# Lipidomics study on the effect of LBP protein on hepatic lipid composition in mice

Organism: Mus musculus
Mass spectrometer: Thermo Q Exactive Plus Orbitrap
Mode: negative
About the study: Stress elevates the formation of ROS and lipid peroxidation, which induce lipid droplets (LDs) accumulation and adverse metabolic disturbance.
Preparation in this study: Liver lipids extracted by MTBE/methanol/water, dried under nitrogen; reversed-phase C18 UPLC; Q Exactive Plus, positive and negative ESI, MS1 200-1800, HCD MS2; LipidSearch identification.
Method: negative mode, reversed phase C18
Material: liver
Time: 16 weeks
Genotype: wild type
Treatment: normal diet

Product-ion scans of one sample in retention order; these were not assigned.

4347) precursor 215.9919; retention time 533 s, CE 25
144.0072 [2.3]
215.9915 [100.0]

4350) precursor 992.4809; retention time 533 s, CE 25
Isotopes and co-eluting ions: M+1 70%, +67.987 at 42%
152.9941 [8.3]
179.1608 [3.8]
262.0062 [4.4]
280.1353 [4.7]
283.2624 [15.0]
327.2287 [5.3]
355.2486 [4.4]
419.2554 [23.0]
546.2784 [21.5]
590.2458 [4.7]
769.4753 [10.3]
856.5062 [100.0]
924.4958 [43.2]

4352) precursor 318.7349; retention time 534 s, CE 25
89.0149 [1.4]
110.9202 [1.5]
116.1220 [1.4]
126.9033 [1.5]
147.8656 [1.6]
159.1951 [1.2]
174.9543 [1.4]
318.7349 [100.0]

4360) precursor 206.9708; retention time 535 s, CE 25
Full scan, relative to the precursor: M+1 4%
118.9913 [14.2]
121.0279 [4.0]
161.0436 [2.9]
162.9810 [100.0]
164.8936 [3.0]
206.9709 [47.0]

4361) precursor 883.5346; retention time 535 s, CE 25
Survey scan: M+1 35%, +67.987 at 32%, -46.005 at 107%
112.9838 [100.0]
127.1256 [3.7]
171.8503 [4.0]
180.9703 [5.2]
230.1690 [3.1]
294.3182 [3.4]
370.1505 [4.1]
680.2055 [3.9]
687.5420 [14.4]
788.7307 [4.0]
883.5307 [10.4]

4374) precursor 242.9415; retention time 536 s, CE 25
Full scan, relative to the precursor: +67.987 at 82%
110.0232 [4.4]
146.9593 [25.0]
174.9541 [100.0]
200.0547 [2.8]

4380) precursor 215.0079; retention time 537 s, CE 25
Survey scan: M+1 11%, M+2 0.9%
214.9583 [0.7]
215.0079 [100.0]
215.0556 [0.6]

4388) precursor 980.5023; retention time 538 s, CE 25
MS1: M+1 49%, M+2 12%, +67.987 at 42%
110.9407 [11.8]
112.9838 [100.0]
126.9035 [15.2]
167.9938 [11.3]
180.9721 [11.0]
228.8560 [28.5]
260.2172 [10.8]
615.0063 [9.7]
667.7206 [11.5]
667.8376 [13.8]
672.7520 [11.0]
945.9243 [12.7]

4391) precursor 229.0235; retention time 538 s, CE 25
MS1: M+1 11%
126.9032 [0.5]
144.8946 [0.5]
182.9528 [2.0]
211.0954 [0.6]
211.1327 [1.2]
229.0235 [100.0]

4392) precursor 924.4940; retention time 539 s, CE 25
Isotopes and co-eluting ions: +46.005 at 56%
171.0319 [29.5]
275.8799 [29.0]
432.4034 [34.8]
612.9673 [29.6]
856.5032 [99.4]
878.4724 [100.0]
914.9453 [38.9]

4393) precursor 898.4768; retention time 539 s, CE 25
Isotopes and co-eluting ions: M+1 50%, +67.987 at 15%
77.8867 [4.2]
112.9838 [17.3]
146.9484 [4.5]
152.8469 [4.6]
175.8768 [4.0]
255.2312 [43.4]
283.2413 [31.0]
327.2307 [81.2]
452.2733 [16.6]
626.8480 [5.6]
762.5045 [100.0]
830.4788 [7.6]

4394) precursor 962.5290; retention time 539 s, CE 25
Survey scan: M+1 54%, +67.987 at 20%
103.0543 [2.4]
112.9838 [100.0]
180.8958 [2.4]
180.9709 [6.6]
303.2299 [2.9]
330.8134 [2.4]
551.6842 [2.3]

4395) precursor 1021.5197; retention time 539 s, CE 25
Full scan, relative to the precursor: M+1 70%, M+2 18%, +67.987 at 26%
152.9942 [6.1]
241.0101 [14.3]
283.2634 [10.8]
303.2319 [18.7]
313.1105 [6.0]
341.2846 [5.1]
419.2532 [11.6]
581.3074 [7.4]
626.3300 [5.7]
885.5449 [100.0]

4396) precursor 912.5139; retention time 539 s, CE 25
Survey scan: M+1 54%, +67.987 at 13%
83.0792 [11.3]
112.9838 [100.0]
126.9036 [33.8]
138.9590 [9.8]
180.9722 [11.8]
202.8778 [10.4]
303.2330 [23.0]
583.2416 [10.3]

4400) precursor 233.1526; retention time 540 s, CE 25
97.0643 [15.5]
99.9240 [4.9]
100.9241 [12.4]
115.9186 [6.9]
116.9191 [14.7]
116.9273 [4.1]
117.9267 [6.9]
144.9508 [6.4]
145.9217 [8.4]
159.0643 [38.5]
176.9409 [10.3]
187.9338 [8.0]
188.9407 [24.1]
233.1529 [100.0]

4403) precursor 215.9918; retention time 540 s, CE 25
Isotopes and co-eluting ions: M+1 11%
144.0073 [2.1]
215.9916 [100.0]

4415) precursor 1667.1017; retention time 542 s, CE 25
80.9695 [3.1]
152.9939 [5.1]
222.9985 [4.2]
241.0093 [14.9]
283.2635 [15.9]
301.5526 [16.1]
303.2317 [20.1]
419.2532 [11.1]
581.3022 [4.9]
726.1674 [3.7]
825.1852 [3.0]
885.5446 [100.0]
940.8250 [2.9]
1088.9578 [3.0]

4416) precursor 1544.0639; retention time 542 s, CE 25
78.9572 [3.1]
84.7216 [2.6]
140.0096 [5.3]
196.0363 [2.9]
229.1950 [4.7]
255.2311 [68.8]
283.2411 [36.9]
327.2307 [100.0]
328.2337 [4.0]
434.2669 [3.2]
452.2756 [17.4]
762.5037 [82.5]
763.5060 [7.5]

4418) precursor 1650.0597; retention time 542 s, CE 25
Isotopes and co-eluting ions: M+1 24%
78.9572 [3.3]
98.3928 [3.1]
152.9940 [5.5]
222.9992 [4.0]
241.0098 [18.6]
283.2625 [18.4]
297.0346 [3.0]
301.5461 [4.0]
303.2309 [22.2]
419.2541 [12.2]
581.3080 [9.6]
599.3152 [2.3]
885.5448 [100.0]
886.5466 [13.0]

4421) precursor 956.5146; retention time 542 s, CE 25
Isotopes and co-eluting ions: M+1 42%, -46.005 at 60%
76.0930 [4.3]
88.8635 [4.0]
146.9595 [35.7]
152.9944 [4.1]
174.9543 [100.0]
215.1245 [3.6]
299.3366 [3.8]
463.9437 [4.4]
464.0252 [3.9]
705.2526 [4.3]
887.5478 [8.6]
888.5566 [17.1]

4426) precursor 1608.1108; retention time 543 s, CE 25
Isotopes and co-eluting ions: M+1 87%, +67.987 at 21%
96.9000 [2.8]
219.4233 [3.6]
219.4479 [3.4]
229.4001 [3.9]
255.2309 [37.1]
259.2420 [4.6]
301.5549 [4.5]
303.2310 [100.0]
303.2698 [5.6]
451.2345 [2.8]
480.3087 [10.7]
766.5361 [92.3]
1235.2391 [3.4]
1380.9413 [3.5]

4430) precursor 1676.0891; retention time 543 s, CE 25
87.6426 [13.5]
112.9837 [35.2]
126.2098 [11.6]
127.6419 [12.2]
133.7168 [11.4]
143.0377 [11.9]
197.2088 [12.7]
241.0079 [18.3]
301.5394 [100.0]
303.2297 [25.4]
310.3238 [12.8]
791.6321 [18.0]
885.5477 [75.4]
1051.5032 [14.6]

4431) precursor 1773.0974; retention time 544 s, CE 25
78.9573 [5.6]
98.3929 [3.5]
152.9940 [6.0]
222.9993 [3.3]
241.0094 [18.7]
283.2620 [16.7]
303.2309 [18.3]
419.2545 [10.3]
581.3085 [8.6]
599.3150 [2.2]
885.5445 [100.0]
885.7446 [3.3]
886.5419 [6.2]

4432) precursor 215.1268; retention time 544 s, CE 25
214.9584 [0.7]
215.0079 [100.0]
215.0559 [0.6]

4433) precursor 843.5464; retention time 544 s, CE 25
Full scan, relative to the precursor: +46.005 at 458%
91.9587 [78.5]
198.0380 [98.7]
225.8336 [89.5]
750.1247 [100.0]

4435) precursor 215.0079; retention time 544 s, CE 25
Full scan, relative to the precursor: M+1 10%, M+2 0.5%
215.0079 [100.0]
215.0565 [0.8]

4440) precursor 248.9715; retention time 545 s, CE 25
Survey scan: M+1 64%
112.9838 [1.5]
186.0678 [0.7]
228.8950 [0.8]
248.9714 [100.0]

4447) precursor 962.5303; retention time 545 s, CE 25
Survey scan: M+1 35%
112.9838 [100.0]
180.9709 [8.0]
218.1721 [2.9]
273.7251 [2.5]
398.9509 [2.3]

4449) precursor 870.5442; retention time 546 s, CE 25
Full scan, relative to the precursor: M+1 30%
89.0226 [8.4]
110.9328 [3.5]
112.9839 [100.0]
174.8887 [2.7]
208.7825 [2.7]
255.2304 [5.2]
281.2480 [3.9]
303.2313 [14.1]
870.5439 [3.8]

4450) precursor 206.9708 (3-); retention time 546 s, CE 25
118.9911 [9.9]
121.0276 [3.6]
161.0441 [4.1]
162.9810 [100.0]
206.9708 [58.0]

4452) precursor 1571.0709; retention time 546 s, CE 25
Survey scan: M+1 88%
140.0099 [5.0]
196.0353 [3.7]
229.1936 [6.4]
255.2305 [25.2]
281.2467 [52.8]
283.2407 [44.2]
301.5315 [9.4]
301.5693 [4.7]
327.2309 [100.0]
327.2748 [4.3]
452.2773 [6.2]
478.2906 [11.8]
762.5033 [25.9]
788.5187 [58.7]

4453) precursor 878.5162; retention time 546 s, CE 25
83.0737 [7.5]
96.9583 [100.0]
281.2463 [31.9]
329.2455 [46.9]
392.0870 [7.6]
778.8026 [10.0]
818.5595 [25.8]
836.9357 [9.0]
860.3643 [8.3]

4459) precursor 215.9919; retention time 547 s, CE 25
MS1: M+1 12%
144.0073 [2.3]
215.9914 [100.0]

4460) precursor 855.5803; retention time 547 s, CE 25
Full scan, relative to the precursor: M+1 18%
96.9584 [7.9]
168.0436 [6.5]
281.2458 [29.3]
282.2502 [38.3]
283.2529 [20.9]
284.2556 [5.9]
303.2304 [69.8]
304.2341 [100.0]
305.2377 [55.3]
306.2401 [11.6]
508.3284 [8.2]
793.5539 [6.7]
794.5541 [15.0]
795.5593 [70.3]

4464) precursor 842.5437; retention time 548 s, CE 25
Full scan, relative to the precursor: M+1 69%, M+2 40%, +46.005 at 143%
96.8874 [3.8]
229.7858 [5.9]
259.2424 [6.2]
281.2459 [34.4]
303.2309 [100.0]
506.3215 [7.5]
631.8633 [4.8]
792.5513 [40.0]

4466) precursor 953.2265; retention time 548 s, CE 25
91.0204 [39.4]
102.9555 [68.4]
153.0374 [25.7]
165.0391 [43.0]
190.1405 [28.4]
223.0268 [30.2]
264.7209 [27.8]
303.2321 [26.7]
313.9134 [26.3]
748.5188 [41.3]
793.9630 [28.6]
885.5353 [100.0]

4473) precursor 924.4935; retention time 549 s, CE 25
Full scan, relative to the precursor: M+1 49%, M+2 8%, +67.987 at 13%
112.9839 [13.3]
196.0367 [6.7]
281.2464 [43.6]
283.2413 [27.2]
327.2306 [89.7]
408.1999 [3.3]
478.2912 [9.8]
568.1818 [5.8]
788.5190 [100.0]
856.5027 [11.3]

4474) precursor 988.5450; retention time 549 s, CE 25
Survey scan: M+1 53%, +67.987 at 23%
91.0942 [2.0]
112.9838 [100.0]
180.9712 [8.9]
208.8471 [2.1]
634.0994 [2.1]
920.4830 [3.0]

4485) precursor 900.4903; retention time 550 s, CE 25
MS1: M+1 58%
126.9476 [8.7]
152.9944 [17.6]
228.8585 [12.3]
259.7529 [8.8]
262.0099 [10.6]
283.2624 [16.2]
303.2304 [12.9]
419.2532 [27.8]
546.2762 [33.9]
566.2529 [12.2]
796.1725 [10.1]
832.5070 [100.0]
900.4975 [26.2]

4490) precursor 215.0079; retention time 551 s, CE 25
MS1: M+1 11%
215.0079 [100.0]
215.0470 [0.6]
215.0569 [1.0]

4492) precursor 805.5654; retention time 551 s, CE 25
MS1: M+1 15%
168.0413 [2.7]
255.2311 [27.3]
256.2345 [31.5]
257.2374 [14.5]
258.2404 [3.0]
279.2310 [74.5]
280.2343 [100.0]
281.2374 [54.2]
282.2403 [14.0]
481.3068 [3.4]
482.3093 [4.6]
743.5410 [6.5]
744.5417 [18.7]
745.5447 [71.3]

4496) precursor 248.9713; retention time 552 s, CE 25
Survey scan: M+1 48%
112.9838 [1.2]
128.9788 [0.8]
163.1473 [1.0]
207.1762 [0.9]
248.9713 [100.0]

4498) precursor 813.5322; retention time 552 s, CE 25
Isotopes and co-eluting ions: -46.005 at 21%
78.9574 [32.5]
152.9942 [53.9]
283.2613 [61.7]
284.2654 [100.0]
285.2687 [43.0]
304.2332 [27.5]
419.2555 [34.4]
420.2562 [61.8]
421.2580 [55.5]
438.2657 [17.9]
439.2729 [18.2]
725.4982 [25.8]
726.5033 [77.6]
813.5338 [40.7]

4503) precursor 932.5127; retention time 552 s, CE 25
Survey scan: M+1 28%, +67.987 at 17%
84.9266 [2.4]
118.9643 [5.3]
146.9592 [35.1]
174.9541 [100.0]
189.0055 [2.9]
714.3901 [2.6]

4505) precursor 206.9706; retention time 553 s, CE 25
118.9913 [13.8]
121.0277 [4.0]
161.0434 [2.9]
162.9810 [100.0]
206.9706 [45.1]

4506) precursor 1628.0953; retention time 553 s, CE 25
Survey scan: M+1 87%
81.8872 [10.3]
87.4877 [9.0]
87.6487 [13.6]
112.9839 [100.0]
125.7190 [11.1]
133.0185 [10.1]
149.3997 [12.0]
209.7118 [9.3]
279.2318 [24.6]
301.5171 [22.3]
301.5601 [41.9]
523.8665 [10.4]
742.5305 [13.7]

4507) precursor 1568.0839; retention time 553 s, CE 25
78.9572 [21.1]
96.9678 [4.2]
152.9940 [43.1]
283.2257 [3.9]
283.2621 [100.0]
301.5299 [6.4]
303.2304 [26.7]
419.2541 [75.0]
437.2651 [33.3]
439.2220 [15.8]
723.4929 [86.5]
724.4956 [4.7]
810.5236 [62.0]
811.5372 [4.3]

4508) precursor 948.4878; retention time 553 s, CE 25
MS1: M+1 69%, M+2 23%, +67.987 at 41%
85.4495 [6.3]
86.5339 [5.6]
102.9471 [39.2]
107.8012 [6.0]
146.9367 [100.0]
190.9265 [52.9]
229.4325 [6.7]
301.5440 [6.6]

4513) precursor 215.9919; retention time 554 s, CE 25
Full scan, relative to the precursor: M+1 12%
144.0073 [2.3]
172.0021 [0.5]
215.9913 [100.0]

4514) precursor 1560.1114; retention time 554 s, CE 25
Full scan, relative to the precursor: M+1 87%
82.5030 [2.3]
168.0412 [2.4]
255.2310 [30.0]
279.2309 [100.0]
301.5427 [2.3]
480.3083 [5.0]
742.5350 [69.6]
802.5532 [3.7]

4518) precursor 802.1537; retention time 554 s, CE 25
112.9123 [37.1]
244.9772 [33.1]
264.8195 [33.4]
279.2316 [100.0]
308.0380 [38.9]
388.1184 [42.2]
461.3525 [38.6]

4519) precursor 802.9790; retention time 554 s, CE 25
255.2310 [31.7]
279.2309 [100.0]
480.3064 [5.3]
742.5353 [33.8]

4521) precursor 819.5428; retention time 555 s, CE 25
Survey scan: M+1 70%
126.1367 [85.8]
214.8092 [99.6]
446.3466 [95.9]
526.3757 [100.0]

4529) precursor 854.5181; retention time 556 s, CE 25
96.9583 [100.0]
107.9057 [2.8]
226.8639 [5.0]
242.2111 [2.9]
281.2466 [9.2]
282.2492 [8.0]
303.2299 [19.9]
304.2347 [12.4]
305.2366 [4.3]
590.3971 [2.8]
655.3928 [2.8]
793.5535 [6.4]
794.5579 [7.9]
848.3870 [2.8]

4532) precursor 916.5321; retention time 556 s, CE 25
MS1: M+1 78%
115.9189 [12.4]
128.9438 [6.2]
130.9816 [55.0]
158.9767 [100.0]
289.0633 [8.5]
292.9166 [7.7]
546.4380 [7.2]
555.4568 [7.8]
596.0551 [8.0]
772.4875 [8.0]

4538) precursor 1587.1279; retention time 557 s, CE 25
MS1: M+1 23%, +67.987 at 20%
255.2309 [16.1]
279.2308 [100.0]
280.2337 [3.4]
281.2465 [20.6]
480.3089 [2.8]
506.3194 [2.7]
742.5353 [36.0]
743.5408 [3.3]
768.5505 [40.9]
769.5574 [2.8]
802.5545 [2.1]

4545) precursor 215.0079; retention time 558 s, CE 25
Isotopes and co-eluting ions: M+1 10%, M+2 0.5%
215.0079 [100.0]
215.0469 [0.6]
215.0569 [1.0]

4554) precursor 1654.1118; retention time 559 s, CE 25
78.2924 [2.4]
78.6602 [2.4]
87.6460 [2.5]
110.9287 [2.6]
112.9838 [100.0]
168.0325 [2.8]
197.1945 [2.6]
255.2320 [3.6]
279.2309 [18.3]
281.2466 [3.9]
368.0288 [2.7]
427.4731 [2.6]
742.5360 [7.2]
768.5500 [7.7]

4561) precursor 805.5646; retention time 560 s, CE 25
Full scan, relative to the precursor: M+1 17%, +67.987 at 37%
110.9379 [4.7]
168.0413 [7.2]
255.2314 [31.7]
256.2347 [32.0]
257.2376 [15.7]
279.2308 [77.3]
280.2341 [100.0]
281.2375 [51.1]
282.2405 [13.6]
500.6941 [5.3]
632.6691 [4.4]
743.5361 [7.8]
744.5443 [25.6]
745.5451 [63.2]

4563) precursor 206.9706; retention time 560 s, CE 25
118.9912 [15.6]
121.0274 [3.4]
161.0437 [3.8]
162.9810 [100.0]
164.8940 [2.5]
206.9708 [43.3]

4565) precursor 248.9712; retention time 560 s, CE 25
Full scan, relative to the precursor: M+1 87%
112.9838 [5.2]
180.9092 [1.3]
248.9713 [100.0]

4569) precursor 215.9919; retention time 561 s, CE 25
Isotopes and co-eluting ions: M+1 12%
144.0069 [2.2]
215.9928 [100.0]

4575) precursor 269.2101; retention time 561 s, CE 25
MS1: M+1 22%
225.2208 [5.3]
269.2099 [100.0]

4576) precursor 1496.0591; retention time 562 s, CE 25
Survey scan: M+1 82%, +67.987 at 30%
140.0108 [9.9]
242.8174 [10.2]
255.2311 [48.5]
302.9491 [10.7]
303.2307 [100.0]
738.5027 [39.5]

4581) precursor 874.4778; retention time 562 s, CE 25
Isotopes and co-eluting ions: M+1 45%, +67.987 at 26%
82.0555 [2.3]
112.9837 [5.9]
196.0361 [2.6]
255.2309 [31.6]
259.2419 [4.9]
303.2306 [100.0]
452.2768 [7.9]
542.1738 [3.9]
738.5039 [64.7]
806.4923 [6.1]
828.4639 [2.5]

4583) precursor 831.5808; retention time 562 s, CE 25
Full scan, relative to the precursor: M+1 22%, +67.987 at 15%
144.8756 [5.9]
168.0237 [6.9]
207.7799 [5.7]
279.2305 [81.9]
280.2345 [100.0]
281.2400 [65.0]
282.2494 [47.6]
283.2538 [24.0]
289.0633 [6.1]
614.5670 [5.9]
769.5614 [7.8]
770.5620 [16.5]
771.5571 [88.6]

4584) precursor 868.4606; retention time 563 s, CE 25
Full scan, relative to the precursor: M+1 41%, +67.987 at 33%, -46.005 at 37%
76.9308 [4.2]
92.0335 [3.6]
126.9031 [5.0]
255.2299 [13.4]
297.9991 [23.0]
303.2300 [22.8]
385.1874 [4.8]
433.1880 [22.9]
479.3444 [4.4]
536.2266 [44.9]
584.2268 [14.4]
593.5493 [4.8]
770.7761 [4.8]
868.4599 [100.0]

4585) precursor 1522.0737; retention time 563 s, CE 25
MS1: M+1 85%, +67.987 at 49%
128.4418 [5.8]
197.3888 [4.9]
255.2307 [44.3]
259.2419 [7.2]
301.5252 [7.6]
301.5654 [10.0]
303.2305 [100.0]
304.2355 [6.3]
452.2741 [9.2]
592.9497 [5.2]
734.1348 [5.0]
738.5027 [57.3]
739.5016 [6.9]
839.2781 [5.0]

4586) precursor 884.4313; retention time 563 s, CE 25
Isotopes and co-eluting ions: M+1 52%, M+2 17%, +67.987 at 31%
96.9586 [24.3]
126.9030 [17.4]
168.0424 [11.9]
285.9765 [23.6]
303.2301 [20.1]
383.2202 [11.6]
463.1535 [12.0]
506.1999 [16.0]
508.2089 [55.5]
524.2062 [26.2]
552.2010 [100.0]
556.2136 [17.6]
600.2010 [29.4]
792.4251 [64.5]

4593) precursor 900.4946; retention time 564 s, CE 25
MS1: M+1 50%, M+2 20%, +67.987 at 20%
112.9836 [9.7]
152.9937 [5.1]
241.0097 [7.9]
255.2304 [5.9]
259.2410 [4.7]
281.2467 [27.1]
297.2766 [6.0]
303.2306 [100.0]
329.2487 [15.8]
419.2523 [5.7]
478.2893 [6.0]
764.5184 [72.6]
832.5089 [22.8]
854.4763 [17.9]

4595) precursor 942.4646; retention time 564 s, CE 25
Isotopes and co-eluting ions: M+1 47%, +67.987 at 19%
112.9838 [30.3]
119.8639 [5.3]
158.9763 [6.3]
229.7867 [7.3]
255.2306 [28.8]
303.2306 [100.0]
362.8782 [5.5]
366.0131 [4.9]
429.9514 [6.3]
452.2759 [11.2]
564.9070 [5.7]
617.1387 [5.9]
738.5044 [84.7]
806.4877 [16.4]

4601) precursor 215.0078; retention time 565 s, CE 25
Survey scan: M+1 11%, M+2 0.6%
214.9589 [0.6]
215.0079 [100.0]
215.0464 [0.6]
215.0561 [0.8]
215.1268 [0.5]

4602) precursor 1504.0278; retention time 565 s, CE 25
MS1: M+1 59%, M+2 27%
98.2589 [6.7]
101.7107 [6.8]
152.3302 [7.3]
227.3447 [19.1]
239.6366 [6.8]
255.2310 [19.9]
259.2411 [9.8]
281.2463 [28.0]
301.5316 [9.5]
303.2308 [100.0]
411.7903 [8.0]
426.8931 [7.3]
738.5027 [21.4]
764.5130 [26.4]

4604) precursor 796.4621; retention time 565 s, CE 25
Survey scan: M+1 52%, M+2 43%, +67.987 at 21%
96.0792 [8.0]
255.2302 [30.9]
303.2308 [100.0]
360.1843 [8.0]
468.6895 [9.4]
522.3164 [9.3]
600.6285 [7.5]
738.5006 [32.0]
796.4531 [35.9]

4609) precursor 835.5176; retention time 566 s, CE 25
78.9571 [25.2]
152.9939 [79.4]
281.2463 [28.8]
282.2491 [33.7]
283.2621 [100.0]
284.2641 [62.3]
303.2306 [69.0]
304.2336 [79.4]
305.2357 [54.9]
419.2549 [60.6]
420.2584 [49.4]
748.4928 [62.3]
767.5275 [82.5]
835.5169 [41.3]

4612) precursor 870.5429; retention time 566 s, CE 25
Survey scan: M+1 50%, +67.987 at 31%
112.9838 [100.0]
168.0411 [3.2]
279.2315 [2.4]
359.3372 [2.7]
597.8228 [2.8]

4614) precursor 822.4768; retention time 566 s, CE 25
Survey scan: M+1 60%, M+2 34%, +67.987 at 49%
168.0456 [4.3]
255.2302 [4.7]
259.2401 [5.3]
281.2472 [40.0]
303.2309 [100.0]
478.2911 [10.5]
629.5984 [4.4]
738.5056 [4.6]
764.5190 [43.4]
777.6811 [3.8]
822.4734 [43.7]

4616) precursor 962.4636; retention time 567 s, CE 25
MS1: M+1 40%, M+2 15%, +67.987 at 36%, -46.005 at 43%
110.9275 [6.4]
112.9837 [6.6]
146.9598 [8.1]
174.9538 [36.6]
191.0126 [7.8]
281.2458 [9.7]
298.0007 [14.2]
303.2311 [11.7]
319.1572 [6.9]
383.9893 [5.8]
433.1880 [14.1]
562.2430 [22.4]
584.2261 [11.2]
894.4755 [100.0]

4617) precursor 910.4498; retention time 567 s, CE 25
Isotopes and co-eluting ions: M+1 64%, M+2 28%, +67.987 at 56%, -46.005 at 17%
78.9574 [7.9]
102.9551 [11.4]
126.9033 [12.5]
196.0378 [8.5]
285.9767 [31.4]
489.1689 [8.1]
532.2096 [20.7]
534.2253 [39.3]
550.2211 [19.7]
578.2154 [100.0]
600.1962 [30.6]
784.9825 [8.0]
818.4371 [79.5]
910.4434 [20.8]

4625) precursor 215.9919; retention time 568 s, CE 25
144.0072 [2.2]
215.9917 [100.0]

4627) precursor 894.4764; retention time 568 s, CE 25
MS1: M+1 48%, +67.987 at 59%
112.9836 [12.8]
126.9031 [8.2]
196.0365 [5.0]
279.9873 [6.2]
281.2487 [8.5]
297.9985 [22.9]
303.2300 [26.8]
357.7695 [4.3]
433.1883 [16.6]
477.7859 [5.4]
562.2452 [38.1]
584.2268 [19.7]
697.0314 [4.2]
894.4783 [100.0]

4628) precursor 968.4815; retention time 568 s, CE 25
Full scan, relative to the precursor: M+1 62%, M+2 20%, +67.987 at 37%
112.9837 [29.4]
156.9916 [3.0]
170.1377 [3.5]
259.2427 [6.5]
281.2464 [37.6]
303.2310 [100.0]
305.2190 [3.6]
478.2899 [8.0]
764.5192 [70.0]
832.5022 [15.3]
957.2144 [4.8]

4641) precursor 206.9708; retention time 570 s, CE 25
118.9913 [16.6]
121.0279 [2.5]
161.0439 [2.2]
162.9810 [100.0]
164.8935 [3.0]
206.9708 [42.5]

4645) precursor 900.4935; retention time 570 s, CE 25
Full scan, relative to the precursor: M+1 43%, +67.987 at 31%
84.9464 [2.9]
112.9838 [12.4]
114.1138 [2.1]
140.0098 [3.2]
259.2423 [5.1]
281.2465 [31.9]
303.2307 [100.0]
303.2701 [5.0]
478.2899 [8.5]
696.2297 [2.5]
764.5203 [66.4]
832.5129 [12.0]
854.4604 [3.3]

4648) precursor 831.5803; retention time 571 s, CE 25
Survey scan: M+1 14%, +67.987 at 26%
255.2305 [28.4]
256.2347 [32.7]
257.2371 [15.0]
279.2316 [7.2]
280.2341 [5.2]
281.2401 [5.3]
305.2468 [70.7]
306.2129 [7.4]
306.2498 [100.0]
307.2530 [63.2]
308.2554 [18.3]
769.5573 [7.5]
770.5566 [19.2]
771.5602 [74.3]

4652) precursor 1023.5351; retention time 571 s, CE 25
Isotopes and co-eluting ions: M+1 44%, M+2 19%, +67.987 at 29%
83.1195 [8.2]
102.9550 [20.6]
127.8512 [7.6]
214.9860 [7.2]
241.0101 [18.3]
283.2620 [19.0]
305.2469 [9.0]
419.2557 [9.9]
777.5811 [9.7]
887.5612 [100.0]
1007.8859 [8.7]

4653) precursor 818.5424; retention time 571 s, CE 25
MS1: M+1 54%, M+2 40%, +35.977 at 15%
110.9183 [2.2]
150.8914 [2.2]
168.0411 [3.9]
224.0649 [3.2]
255.2313 [33.1]
279.2319 [3.9]
281.2467 [3.6]
305.2466 [100.0]
305.2863 [4.4]
480.3052 [5.5]
768.5518 [47.2]

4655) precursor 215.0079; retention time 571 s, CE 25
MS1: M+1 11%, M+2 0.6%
214.9595 [0.7]
214.9690 [0.6]
215.0078 [100.0]
215.0564 [0.7]

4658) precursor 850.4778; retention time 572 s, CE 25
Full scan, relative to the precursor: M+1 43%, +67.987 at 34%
112.9835 [5.7]
196.0376 [2.7]
230.2861 [2.7]
255.2309 [33.0]
279.2309 [100.0]
283.2397 [2.7]
319.2200 [2.5]
327.2305 [7.0]
409.1039 [2.6]
452.2781 [5.6]
714.5041 [72.9]
782.4904 [10.2]
790.5372 [4.3]
804.4604 [3.0]

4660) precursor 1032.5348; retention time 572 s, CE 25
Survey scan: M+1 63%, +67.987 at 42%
112.9838 [100.0]
180.9714 [12.6]
184.8318 [4.6]
248.9604 [5.7]
489.9708 [5.3]
556.7578 [5.5]

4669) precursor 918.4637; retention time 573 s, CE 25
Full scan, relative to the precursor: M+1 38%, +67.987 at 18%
110.9260 [7.3]
112.9840 [36.3]
255.2311 [30.6]
279.2310 [100.0]
607.3981 [7.9]
714.5045 [87.7]
782.4893 [18.2]
916.0764 [7.8]
